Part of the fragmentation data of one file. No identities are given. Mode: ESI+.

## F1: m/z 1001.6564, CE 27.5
30-100%: 184.0734 | 5-30%: 86.0971,522.3558,125.0001 | 0-5%: 104.1074,71.0738,98.9846

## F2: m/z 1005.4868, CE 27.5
30-100%: 643.2403,555.2245 | 5-30%: 441.1931,583.2200,453.1542,615.2455,467.1710,439.1386,468.1800 | 0-5%: 425.1637,440.1892,514.2220,469.1898,527.2329,426.1693,454.1605,644.2434,481.1529

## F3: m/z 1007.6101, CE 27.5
30-100%: 184.0734 | 5-30%: 86.0971,518.3243,125.0000 | 0-5%: 104.1074,98.9846,71.0737

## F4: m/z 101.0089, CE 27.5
30-100%: 101.0089 | 5-30%: 83.0148,56.9657,82.9985,84.0120,82.0145,60.0454,79.0187,65.9900,89.0407 | 0-5%: 91.0889

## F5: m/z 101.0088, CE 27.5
30-100%: 101.0088 | 5-30%: 60.0451,74.0607,82.9984,56.9656,98.0078,83.0152,55.0551,85.0289,89.0026

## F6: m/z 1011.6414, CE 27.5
30-100%: 184.0734 | 5-30%: 86.0971,520.3398,125.0000 | 0-5%: 98.9847,104.1074,71.0738,502.3292

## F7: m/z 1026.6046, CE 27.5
30-100%: 184.0735 | 5-30%: 86.0971,125.0001,520.3404 | 0-5%: 104.1074,98.9847,71.0738

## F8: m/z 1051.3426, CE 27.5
30-100%: 1051.3414 | 5-30%: 826.2651,203.0316,889.2875,219.0626,664.2112,440.1440 | 0-5%: 247.0580,393.1160,439.1367,204.0386,438.1310,511.1617,665.2196,231.0644,185.0431,409.1234,176.0455

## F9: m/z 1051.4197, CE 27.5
30-100%: 622.2789,621.2711,561.2504,475.2134 | 5-30%: 535.2339,447.2184,562.2558,476.2211,433.2016 | 0-5%: 563.2639,225.1386,503.2042,547.2350,417.1689,431.1875,487.2170,432.1921,623.2813

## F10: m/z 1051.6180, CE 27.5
30-100%: 537.3033 | 0-5%: 538.3054

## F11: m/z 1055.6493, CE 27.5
30-100%: 539.3187

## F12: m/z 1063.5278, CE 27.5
30-100%: 643.2394,583.2187,555.2241 | 5-30%: 441.1928,467.1719,453.1539,439.1380,615.2444,468.1792,481.1434 | 0-5%: 469.1896,425.1627,426.1678,440.1878,496.1725,514.2219,644.2424,454.1595

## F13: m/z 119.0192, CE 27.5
30-100%: 119.0192 | 5-30%: 101.0088,91.0548 | 0-5%: 82.9983,62.0224

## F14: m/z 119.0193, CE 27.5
30-100%: 119.0192,101.0089 | 0-5%: 91.0547,100.0250,104.0447

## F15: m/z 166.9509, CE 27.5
30-100%: 94.9302,105.0373,121.0167,144.0322 | 5-30%: 87.0269,61.0115,103.0064,70.0659,88.0763,139.0273,162.0428 | 0-5%: 72.0452,58.9958,136.9403,137.0596,120.0810,126.0221,121.0650

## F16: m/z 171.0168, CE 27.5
30-100%: 112.8961,70.2769,55.9417 | 5-30%: 72.3877,50.9741,147.7655,75.3343,97.5940,97.5018

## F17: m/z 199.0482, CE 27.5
30-100%: 98.9758,116.9863,114.8934,85.0290,138.9383,146.0537,134.0302 | 5-30%: 134.9966,127.0382,110.0130,96.9286,105.9120,119.0182,146.0220,57.0707

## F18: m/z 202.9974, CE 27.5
30-100%: 119.0192,100.0249,120.0201,101.0088 | 5-30%: 179.9931,156.9749,137.0296,179.0403,197.9920,161.0297,82.0144,180.0411,143.0362,174.9854,118.0353,161.0467,102.0095,162.0309

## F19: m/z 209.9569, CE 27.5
30-100%: 209.9567,94.9302,192.9306 | 5-30%: 112.8962,203.1917,77.0105,114.1396,102.0402

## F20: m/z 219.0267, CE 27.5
30-100%: 219.0265,70.6742 | 5-30%: 94.7068,157.3617,80.2399,156.1973,77.3178,189.5414,190.0816

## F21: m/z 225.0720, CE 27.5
30-100%: 119.0192,177.0095,219.0200,101.0088,142.0349 | 5-30%: 179.0400,137.0295,161.0297,160.0453,220.0214,217.0414,158.9989 | 0-5%: 201.0088,124.0244,178.0101,140.9889,184.0454,82.9984

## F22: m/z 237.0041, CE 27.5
30-100%: 237.0039 | 0-5%: 156.0358,138.9383,58.0657,122.9447,219.0836,104.1075,50.9525,99.0447,94.9301

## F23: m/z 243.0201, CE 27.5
30-100%: 219.0200,177.0095,243.0199,119.0192 | 5-30%: 101.0088,217.0408,158.9989,98.9758,201.0093,225.0086,116.9863,220.0211,137.0296 | 0-5%: 134.9977,178.0104,140.9880,182.9982

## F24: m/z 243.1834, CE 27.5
30-100%: 104.1074 | 0-5%: 60.0816

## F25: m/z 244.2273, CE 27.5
30-100%: 244.2269,76.0241,199.2371

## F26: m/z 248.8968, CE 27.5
30-100%: 94.9301 | 5-30%: 248.8965,114.8934,206.8859,112.8961 | 0-5%: 116.8914,150.9196

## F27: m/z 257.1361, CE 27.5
30-100%: 257.1362,98.9759,116.9863 | 5-30%: 134.9966,56.9657 | 0-5%: 232.9648,172.9436,190.9541,250.9766,67.0549,70.0660,153.0075,158.0128

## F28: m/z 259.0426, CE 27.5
30-100%: 98.9759,116.9863 | 5-30%: 259.0416,134.9967,56.9657,218.0520,194.0526 | 0-5%: 121.0168,240.9860,199.0217,236.0626,119.0194,97.0290,84.0814,153.0070,176.0418,121.0653,254.0738

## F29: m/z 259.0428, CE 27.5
30-100%: 259.0426 | 0-5%: 98.9759,116.9863,70.8540,62.3524,104.8007,137.7541

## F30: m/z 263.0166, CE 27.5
30-100%: 161.0296,263.0170,143.0189,112.8963,173.0298 | 5-30%: 191.0401,101.0088,114.8934,203.0402,70.0640,119.0194,131.0193,155.0185,61.0630,56.9034,225.8131,147.8898,63.9825

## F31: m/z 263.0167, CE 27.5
30-100%: 263.0170,161.0295,143.0193 | 5-30%: 112.8962,71.0053,173.0290,203.0409,119.0195,74.0823

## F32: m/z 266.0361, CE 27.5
30-100%: 261.0306 | 5-30%: 219.0201,177.0096,243.0199,119.0192,262.0320,122.0716 | 0-5%: 123.0751,101.0089,225.0084,201.0102,217.0408,158.9988

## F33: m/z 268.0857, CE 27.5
30-100%: 245.0697,263.0803,227.0591 | 5-30%: 171.0330,189.0436,56.9657,209.0485,183.0332,268.0857 | 0-5%: 153.0221,201.0435,197.0487,215.0594,250.0754,136.0618,199.0640,246.0724

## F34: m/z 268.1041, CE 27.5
30-100%: 136.0618 | 5-30%: 268.1039

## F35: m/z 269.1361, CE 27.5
30-100%: 269.1359 | 0-5%: 104.9927,69.9457,69.9496,67.0550,81.0705,186.9953,206.1157

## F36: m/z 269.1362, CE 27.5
30-100%: 269.1360 | 0-5%: 104.9928,81.0704,105.0704,186.9961,55.0552

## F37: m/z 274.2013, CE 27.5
30-100%: 70.0659 | 0-5%: 274.2011

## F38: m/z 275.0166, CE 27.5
30-100%: 119.0192,98.9759 | 5-30%: 116.9863,101.0089,137.0295,213.0245,257.0140,231.0347,145.0349,261.0308,203.0402,233.1045,159.0501,86.0971,113.0002,56.9657,232.9598,131.0191

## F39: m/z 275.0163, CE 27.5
30-100%: 98.9758,69.1035,116.9862,113.0003 | 5-30%: 275.0195,263.1578,190.1211,192.8630,141.0461,208.2614,86.0971,80.0508

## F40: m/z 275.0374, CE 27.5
30-100%: 275.0374,257.0269,98.9758 | 5-30%: 116.9862,134.9963,119.0192,215.0166,56.9656 | 0-5%: 86.0969,232.9626,84.0813,143.0314,256.9668,72.0816,70.0659,88.1126,95.0499,141.1603

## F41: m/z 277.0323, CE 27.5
30-100%: 277.0324 | 5-30%: 72.9109,161.0296,239.0509,119.9867

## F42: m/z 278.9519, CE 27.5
30-100%: 149.0235,98.9759,177.0072,158.9966 | 5-30%: 116.9863,136.9404,189.0072,110.9757,128.9861,57.0708,207.0181,170.9968,134.9965 | 0-5%: 146.9967,237.0283,121.0288,219.0184,114.8934

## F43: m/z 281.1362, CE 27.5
30-100%: 281.1360 | 5-30%: 98.9759 | 0-5%: 104.9927,277.0086,258.9977,116.9864,134.9967,107.0493,149.0237,150.0266,228.1303,234.9214,246.1408,56.9657,151.0281,269.9499,91.0549,119.8758

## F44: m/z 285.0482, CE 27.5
30-100%: 262.0320 | 5-30%: 263.0287,220.0213,261.0305,137.0598,178.0105,244.0215,219.0202,119.0194 | 0-5%: 177.0101,221.0183,285.0489,98.9759,179.0071,238.9841,101.0089,116.9865,218.0425

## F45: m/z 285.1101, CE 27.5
30-100%: 285.1091,81.0341,187.0713,193.1225,87.0556,91.0547,100.1123 | 5-30%: 67.0550,98.9760,93.0705,55.0551,119.0854,120.9670,84.0814,131.0851,86.0970

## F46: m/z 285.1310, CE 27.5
30-100%: 285.1307 | 0-5%: 247.1030,86.0969,98.9759,229.0927,55.0551,81.0705,100.1126

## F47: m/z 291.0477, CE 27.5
30-100%: 291.0475,161.0297,98.9759,101.0087,119.0194,143.0186,173.0298 | 5-30%: 56.9656,116.9861,131.0191,203.0403,248.9912,155.0195,185.0301,113.0088,219.0190,191.0416,277.0408

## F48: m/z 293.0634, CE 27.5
30-100%: 293.0630,143.0190,161.0296,173.0297,161.9954,112.8961,203.0402,177.0546 | 5-30%: 137.0192,131.0190,155.0190,119.0194,145.0282,101.0087,191.0402,94.9301,128.0135,263.0611

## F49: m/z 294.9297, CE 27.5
30-100%: 136.9403 | 5-30%: 177.0550,114.8933,112.8963 | 0-5%: 84.0814,145.0278,235.1701,220.8552,86.0968,277.1547

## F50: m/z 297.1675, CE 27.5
30-100%: 297.1671,274.9750,98.9758,116.9862 | 5-30%: 292.9857,134.9966,256.9632,56.9658,232.9643 | 0-5%: 190.9535,218.2119,107.0493,250.9740,79.0549,153.0069,95.0499,81.0706,67.0551

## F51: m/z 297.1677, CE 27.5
30-100%: 297.1672,98.9759,274.9753 | 5-30%: 116.9863,292.9858,134.9968,56.9657 | 0-5%: 256.9643,232.9641,172.9436,136.0617,273.9094,67.0550,184.0735,86.0969,95.0499,158.0124,140.0020

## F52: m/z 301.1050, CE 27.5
30-100%: 245.0701,227.0588,98.9759,263.0809,116.9862,189.0435 | 5-30%: 56.9655,171.0334,278.9680,81.0702,183.0323,296.9789,67.0550,152.9375,102.9927,93.0270,195.9005

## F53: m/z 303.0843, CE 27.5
30-100%: 94.9302,96.9283,246.9002 | 5-30%: 303.0835,220.9209,244.9016,112.8961,218.9225,160.9402,114.8936,162.9388 | 0-5%: 245.8925,140.0710,140.0816,182.9737,228.8655,164.0707,141.0848

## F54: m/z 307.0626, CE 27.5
30-100%: 261.0306 | 5-30%: 219.0201,243.0199,262.0321,177.0096,119.0192,148.1122 | 0-5%: 284.0476,122.0716,164.0817,225.0088,98.9759,101.0090,217.0407,201.0090

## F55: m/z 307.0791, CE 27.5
30-100%: 307.0791 | 5-30%: 112.8961,202.8909,119.0193,114.8934,101.0088,247.0303,94.9301 | 0-5%: 215.0036,131.0195,115.0244,232.9223,157.0342,187.0092,168.9968,148.1117,265.0757,155.0192

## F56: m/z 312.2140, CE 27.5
30-100%: 312.2144,137.0597 | 5-30%: 143.0679,161.0788 | 0-5%: 210.1209,122.0365,128.0447,138.0630,238.1158,209.1174,146.0549,81.0707,144.0624,98.9757,181.0496,256.1266

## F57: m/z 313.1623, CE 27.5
30-100%: 313.1620 | 5-30%: 290.9470,98.9758 | 0-5%: 116.9862,134.9963,56.9655,191.0706,177.0553,109.1023,91.0549,242.1950

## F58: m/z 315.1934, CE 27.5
30-100%: 315.1932 | 0-5%: 116.9863,57.0707,98.9760,258.2784,70.0660,76.9630,81.0709,121.1016

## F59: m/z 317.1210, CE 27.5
30-100%: 317.1203 | 0-5%: 137.0599,116.0710,116.9862,98.9757,123.0439,86.0972,299.1034,271.1071,274.9756,287.1005,70.0659,243.1131,56.9656,121.0652,203.0531,214.0864,257.0967

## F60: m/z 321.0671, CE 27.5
30-100%: 219.0351,201.0244 | 5-30%: 173.0297,112.8961,119.0193,231.0352,131.0191,213.0246,155.0189,249.0458,101.0087,321.0654,247.9127,247.0300,114.8935,161.0298,220.0365,185.0297

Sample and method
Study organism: Sagittaria trifolia
Acquired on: Q Exactive
Study: Reference metabolome of Sagittaria trifolia, several tissues, redundant spectra removed
